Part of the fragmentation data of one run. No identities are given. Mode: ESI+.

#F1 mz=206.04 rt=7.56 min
strong (>30%): 146.8916 132.0441 73.0265
medium (5-30%): 160.0394

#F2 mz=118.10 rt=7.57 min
strong (>30%): 72.9365 58.0648
medium (5-30%): 89.9386 76.9306 71.9289 59.0717 56.0489 55.9333

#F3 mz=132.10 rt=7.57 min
strong (>30%): 90.9033 72.9368
medium (5-30%): 113.9580 103.9550 90.9410 89.9362 73.9357 72.9275 71.9312 62.9292 55.9337
weak (<5%): 89.9462 71.9254 56.9372

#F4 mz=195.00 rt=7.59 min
strong (>30%): 163.0714 95.0489 81.0707 77.0378
medium (5-30%): 135.0485

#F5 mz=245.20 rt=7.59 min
strong (>30%): 245.1030 245.0755

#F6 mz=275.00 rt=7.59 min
strong (>30%): 228.8660 215.1877

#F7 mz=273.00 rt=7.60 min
strong (>30%): 273.1702
medium (5-30%): 273.1561 273.1184 273.0905

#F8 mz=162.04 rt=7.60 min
strong (>30%): 116.0732 73.0286
medium (5-30%): 146.0987 91.0513 88.0797 70.0664
weak (<5%): 144.0618

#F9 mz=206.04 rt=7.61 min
strong (>30%): 188.0271 160.0946 160.0428 73.0315
medium (5-30%): 145.0827

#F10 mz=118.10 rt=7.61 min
strong (>30%): 72.9375 71.9297 58.0649
medium (5-30%): 100.9319 89.9395 61.9282 59.9299 59.0736 56.9443 55.9339

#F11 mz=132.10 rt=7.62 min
strong (>30%): 90.9024 73.9374 72.9360 71.9299
medium (5-30%): 113.9609 103.9563 90.9384 89.9394 72.9300 62.9275 56.9345 55.9303

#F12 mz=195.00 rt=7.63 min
strong (>30%): 177.1092 163.0744 152.0641 136.0467 130.9212
medium (5-30%): 121.0624 91.0520 77.0335 67.0543

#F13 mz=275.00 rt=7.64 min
strong (>30%): 172.8594

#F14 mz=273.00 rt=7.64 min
strong (>30%): 232.0411 232.0292 186.0226 184.0064 84.9610
medium (5-30%): 170.9956

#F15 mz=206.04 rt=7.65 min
strong (>30%): 174.9080 160.0384 132.0446 73.0283

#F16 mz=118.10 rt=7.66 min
strong (>30%): 72.9358 71.9290 58.0653
medium (5-30%): 91.0526 89.9394 76.9267 59.0719 55.9336
weak (<5%): 83.9361

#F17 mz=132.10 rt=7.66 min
strong (>30%): 90.9031 73.9366 72.9351 71.9275 62.9267
medium (5-30%): 113.9582 104.0488 90.9373 89.9382 77.0354 55.9354 51.0208

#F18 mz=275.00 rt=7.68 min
strong (>30%): 275.1621 275.1152

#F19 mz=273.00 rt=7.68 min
strong (>30%): 232.0282 84.9588
medium (5-30%): 204.0333 186.0187

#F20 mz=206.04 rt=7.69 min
strong (>30%): 206.0930

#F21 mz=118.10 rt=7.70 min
strong (>30%): 72.9362 71.9288 59.0731 58.0653 55.9344
medium (5-30%): 89.9389 76.9277 56.9414

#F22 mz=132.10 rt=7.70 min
strong (>30%): 90.9398 90.9019 89.9409 73.9377 72.9339 62.9294
medium (5-30%): 113.9594 103.9567 102.9524 71.9327 55.9338 51.0268
weak (<5%): 71.9257 62.9798

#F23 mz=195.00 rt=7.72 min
strong (>30%): 177.0922 165.0648 163.0750 136.0448 119.0818

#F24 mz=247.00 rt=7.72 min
strong (>30%): 202.9962 201.0835 200.9856 172.9920 159.9777
medium (5-30%): 229.1446 157.0657 157.0542 124.0880 113.0248 55.9356

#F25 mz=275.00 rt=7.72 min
strong (>30%): 275.1621 275.1030

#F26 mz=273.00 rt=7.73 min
strong (>30%): 232.0343
medium (5-30%): 72.9330

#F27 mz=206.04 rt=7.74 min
strong (>30%): 160.0363 132.0460
medium (5-30%): 55.9337

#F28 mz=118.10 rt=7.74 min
strong (>30%): 72.9364 58.0645
medium (5-30%): 89.9383 76.9320 71.9294 59.0742 55.9333
weak (<5%): 56.0503

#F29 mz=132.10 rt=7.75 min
strong (>30%): 90.9033 73.9364 72.9364 62.9286
medium (5-30%): 113.9569 90.9421 89.9434 71.9285 62.9835 56.9315 55.9338

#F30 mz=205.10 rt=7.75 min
strong (>30%): 149.0227 145.0988 130.9203

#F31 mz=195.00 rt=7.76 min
strong (>30%): 177.0519 136.0442 120.0557 108.0527 91.0560 77.0359
medium (5-30%): 78.0452

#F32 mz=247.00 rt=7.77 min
strong (>30%): 246.9977 203.0055 201.0879 124.0832

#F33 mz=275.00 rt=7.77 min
strong (>30%): 257.0869 256.8347

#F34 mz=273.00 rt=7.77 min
strong (>30%): 255.1803 164.8698
medium (5-30%): 185.9155 51.9388

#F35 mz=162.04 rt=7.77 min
strong (>30%): 73.0273
medium (5-30%): 116.0671 106.0750 70.0669
weak (<5%): 116.0475

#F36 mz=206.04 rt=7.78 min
strong (>30%): 160.0405 130.0681
medium (5-30%): 132.0419 73.0276

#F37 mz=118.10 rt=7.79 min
strong (>30%): 72.9366 58.0641 55.9341
medium (5-30%): 91.0552 89.9387 76.9299 71.9283 59.9305 59.0738 56.9400
weak (<5%): 57.8977

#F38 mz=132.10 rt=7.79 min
strong (>30%): 90.9403 90.9023 73.9369 72.9330 71.9300
medium (5-30%): 89.9379 62.9848 62.9295 55.9340

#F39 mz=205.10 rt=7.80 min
strong (>30%): 130.9267
medium (5-30%): 128.9140 105.0338 95.0824

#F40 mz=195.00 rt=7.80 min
strong (>30%): 163.0716 149.0910 136.0455 121.0618 108.0548 77.0371
medium (5-30%): 135.0425 107.0520 81.0673

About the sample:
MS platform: ABI Sciex 5600 TripleTOF
Study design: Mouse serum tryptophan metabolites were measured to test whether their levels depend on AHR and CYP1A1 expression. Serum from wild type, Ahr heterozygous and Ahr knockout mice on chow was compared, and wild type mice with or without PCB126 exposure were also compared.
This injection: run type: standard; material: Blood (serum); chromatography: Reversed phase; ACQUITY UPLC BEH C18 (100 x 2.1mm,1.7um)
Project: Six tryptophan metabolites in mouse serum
